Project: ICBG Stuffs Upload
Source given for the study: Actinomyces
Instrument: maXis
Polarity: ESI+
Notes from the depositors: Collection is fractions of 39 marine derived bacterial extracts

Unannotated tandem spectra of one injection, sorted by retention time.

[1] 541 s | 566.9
• [47.5,23]
• [72.2,18]
• [91.0,30]
• [123.0,16]
• [152.1,17]
• [159.0,77]
• [226.9,100]
• [294.9,19]
• [297.0,18]
• [368.8,17]
• [525.4,18]
• [565.3,19]
• [565.3,21]
• [566.6,19]

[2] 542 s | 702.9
• [52.1,9]
• [56.7,10]
• [159.0,61]
• [227.0,100]
• [227.9,10]
• [359.3,9]
• [362.9,12]
• [447.4,9]
• [499.3,9]
• [526.9,9]
• [547.4,9]
• [700.0,15]
• [700.5,11]
• [702.9,10]

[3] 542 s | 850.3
• [149.0,39]
• [159.0,24]
• [223.1,34]
• [225.0,24]
• [227.0,41]
• [267.0,32]
• [281.0,24]
• [285.0,41]
• [299.1,64]
• [355.1,100]
• [356.1,30]
• [357.1,79]
• [359.0,33]
• [360.0,26]

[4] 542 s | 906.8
• [61.3,11]
• [84.2,11]
• [159.0,12]
• [227.0,100]
• [294.9,18]
• [362.9,22]
• [382.4,12]
• [430.9,36]
• [474.9,10]
• [525.8,10]
• [903.6,20]
• [904.3,17]
• [905.1,11]
• [906.6,12]

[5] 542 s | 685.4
• [50.2,43]
• [125.8,37]
• [159.0,50]
• [175.0,41]
• [227.0,74]
• [230.9,35]
• [273.0,39]
• [438.3,41]
• [502.3,38]
• [683.5,63]
• [683.5,45]
• [683.6,45]
• [685.4,100]
• [685.6,88]

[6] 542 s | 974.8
• [226.9,100]
• [228.0,22]
• [294.9,20]
• [317.2,15]
• [362.9,42]
• [430.9,34]
• [498.9,24]
• [566.9,32]
• [581.3,14]
• [654.1,13]
• [803.6,14]
• [971.2,14]
• [973.2,20]
• [975.1,24]

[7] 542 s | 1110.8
• [135.0,19]
• [159.0,24]
• [226.9,18]
• [227.0,100]
• [227.9,29]
• [281.1,19]
• [362.9,30]
• [366.0,20]
• [385.9,18]
• [430.9,73]
• [488.9,20]
• [542.7,21]
• [566.9,45]
• [1109.3,22]

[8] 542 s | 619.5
• [49.2,38]
• [62.7,40]
• [124.0,40]
• [159.0,34]
• [193.1,34]
• [255.0,35]
• [264.9,38]
• [368.2,46]
• [421.3,35]
• [512.0,38]
• [616.5,44]
• [617.5,94]
• [619.4,35]
• [619.5,100]

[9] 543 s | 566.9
• [91.0,21]
• [149.0,17]
• [159.0,90]
• [159.0,20]
• [160.0,17]
• [181.1,17]
• [227.0,100]
• [228.0,28]
• [229.0,23]
• [277.9,17]
• [346.2,17]
• [437.0,17]
• [548.3,17]
• [564.4,19]

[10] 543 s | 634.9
• [75.0,12]
• [109.1,11]
• [125.2,10]
• [159.0,70]
• [160.0,18]
• [194.0,12]
• [227.0,100]
• [281.0,11]
• [310.3,14]
• [389.3,11]
• [425.3,11]
• [561.4,11]
• [633.1,14]
• [633.4,15]

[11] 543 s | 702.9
• [149.0,10]
• [159.0,83]
• [160.0,10]
• [225.0,12]
• [226.9,100]
• [250.9,11]
• [303.2,12]
• [366.9,13]
• [367.4,13]
• [430.9,10]
• [547.3,11]
• [686.4,10]
• [700.6,11]
• [701.4,11]

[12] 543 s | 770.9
• [91.0,6]
• [99.5,7]
• [159.0,35]
• [160.0,7]
• [167.1,6]
• [219.1,6]
• [225.0,6]
• [227.0,100]
• [270.9,6]
• [294.9,9]
• [362.9,13]
• [430.9,8]
• [643.4,6]
• [751.2,7]

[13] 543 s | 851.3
• [223.1,50]
• [224.1,41]
• [227.0,87]
• [281.1,72]
• [285.0,38]
• [299.1,79]
• [341.0,36]
• [342.0,37]
• [355.1,100]
• [356.1,70]
• [359.0,96]
• [429.1,51]
• [430.1,37]
• [851.2,42]

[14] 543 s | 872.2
• [114.7,36]
• [159.0,80]
• [207.0,34]
• [227.0,100]
• [329.3,38]
• [465.2,44]
• [541.1,53]
• [581.4,32]
• [606.2,32]
• [868.3,34]
• [869.2,40]
• [869.5,31]
• [870.2,33]
• [872.2,32]

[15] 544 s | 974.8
• [126.9,19]
• [149.7,17]
• [159.0,27]
• [227.0,100]
• [227.9,24]
• [362.9,53]
• [363.9,33]
• [411.1,17]
• [430.9,38]
• [498.9,25]
• [566.9,19]
• [971.3,18]
• [975.1,20]
• [975.2,30]

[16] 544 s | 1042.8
• [69.8,9]
• [127.4,9]
• [216.9,13]
• [227.0,100]
• [231.0,9]
• [294.9,11]
• [331.2,10]
• [362.9,22]
• [363.9,10]
• [430.9,38]
• [447.9,10]
• [498.9,19]
• [566.9,14]
• [566.9,10]

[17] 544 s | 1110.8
• [159.0,56]
• [174.9,13]
• [223.1,13]
• [227.0,100]
• [294.9,27]
• [362.9,15]
• [430.9,38]
• [465.0,13]
• [498.9,31]
• [566.9,16]
• [590.5,13]
• [634.9,18]
• [694.1,14]
• [1108.7,18]

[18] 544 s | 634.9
• [157.2,14]
• [159.0,96]
• [181.1,13]
• [195.7,18]
• [226.9,100]
• [291.1,13]
• [310.3,17]
• [311.3,15]
• [361.1,14]
• [475.3,16]
• [501.4,14]
• [632.4,15]
• [634.5,17]
• [634.5,18]

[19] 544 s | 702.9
• [68.9,5]
• [159.0,28]
• [227.0,100]
• [230.9,7]
• [286.7,6]
• [294.9,6]
• [348.1,6]
• [385.0,5]
• [421.2,6]
• [425.1,6]
• [467.3,7]
• [665.5,6]
• [669.5,7]
• [700.0,9]

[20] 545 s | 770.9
• [58.9,4]
• [159.0,25]
• [223.1,7]
• [226.9,100]
• [228.0,7]
• [294.9,9]
• [295.0,7]
• [306.3,4]
• [362.9,16]
• [428.9,4]
• [430.9,7]
• [518.7,4]
• [616.3,5]
• [770.6,4]

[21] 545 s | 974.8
• [159.0,19]
• [227.0,100]
• [229.0,9]
• [253.4,8]
• [362.9,37]
• [412.1,8]
• [430.9,20]
• [431.9,13]
• [434.9,8]
• [465.2,8]
• [498.9,15]
• [545.3,8]
• [566.9,10]
• [973.2,14]

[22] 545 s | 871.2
• [74.5,18]
• [126.1,18]
• [159.0,67]
• [222.4,22]
• [227.0,100]
• [358.2,19]
• [362.9,22]
• [383.2,19]
• [529.5,20]
• [634.9,24]
• [677.8,20]
• [869.2,34]
• [869.7,20]
• [871.2,27]

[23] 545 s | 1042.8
• [130.2,11]
• [135.0,11]
• [159.0,17]
• [208.6,15]
• [227.0,100]
• [242.9,11]
• [335.2,11]
• [362.9,37]
• [430.9,31]
• [465.2,17]
• [498.9,15]
• [566.9,29]
• [786.1,11]
• [838.8,16]

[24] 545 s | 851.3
• [159.0,100]
• [223.1,67]
• [225.0,46]
• [225.1,35]
• [227.0,59]
• [243.9,37]
• [269.0,49]
• [281.1,50]
• [285.0,41]
• [299.1,39]
• [341.0,44]
• [355.1,52]
• [356.1,33]
• [360.0,33]

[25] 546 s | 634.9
• [55.1,12]
• [59.6,14]
• [122.1,12]
• [159.0,80]
• [160.0,11]
• [227.0,100]
• [228.0,14]
• [249.1,11]
• [310.3,14]
• [362.9,17]
• [631.5,20]
• [632.5,16]
• [634.5,23]
• [634.6,16]

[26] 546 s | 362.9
• [87.8,22]
• [159.0,100]
• [189.1,24]
• [193.1,19]
• [202.6,28]
• [212.0,16]
• [227.0,31]
• [233.2,16]
• [235.1,25]
• [268.3,19]
• [290.2,18]
• [361.2,16]
• [363.2,19]
• [363.2,19]

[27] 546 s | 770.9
• [79.2,12]
• [110.0,11]
• [159.0,59]
• [222.0,10]
• [227.0,100]
• [228.0,18]
• [292.3,14]
• [294.9,17]
• [362.9,34]
• [365.0,12]
• [415.4,12]
• [430.9,14]
• [519.1,12]
• [767.5,15]

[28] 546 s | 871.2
• [104.0,25]
• [159.0,50]
• [227.0,100]
• [362.9,40]
• [430.9,46]
• [431.9,29]
• [465.2,32]
• [532.2,27]
• [560.7,28]
• [655.5,25]
• [851.6,32]
• [869.2,37]
• [869.6,28]
• [871.2,43]

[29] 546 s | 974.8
• [60.5,13]
• [69.5,14]
• [159.0,18]
• [183.0,11]
• [227.0,100]
• [294.9,14]
• [362.9,43]
• [430.9,40]
• [498.9,13]
• [566.9,15]
• [702.8,12]
• [774.3,11]
• [974.4,11]
• [975.1,11]

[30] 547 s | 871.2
• [159.0,76]
• [207.1,20]
• [227.0,100]
• [362.9,22]
• [465.2,20]
• [603.9,21]
• [695.3,20]
• [723.1,21]
• [803.4,22]
• [867.8,21]
• [868.2,22]
• [869.2,24]
• [869.6,21]
• [871.1,20]
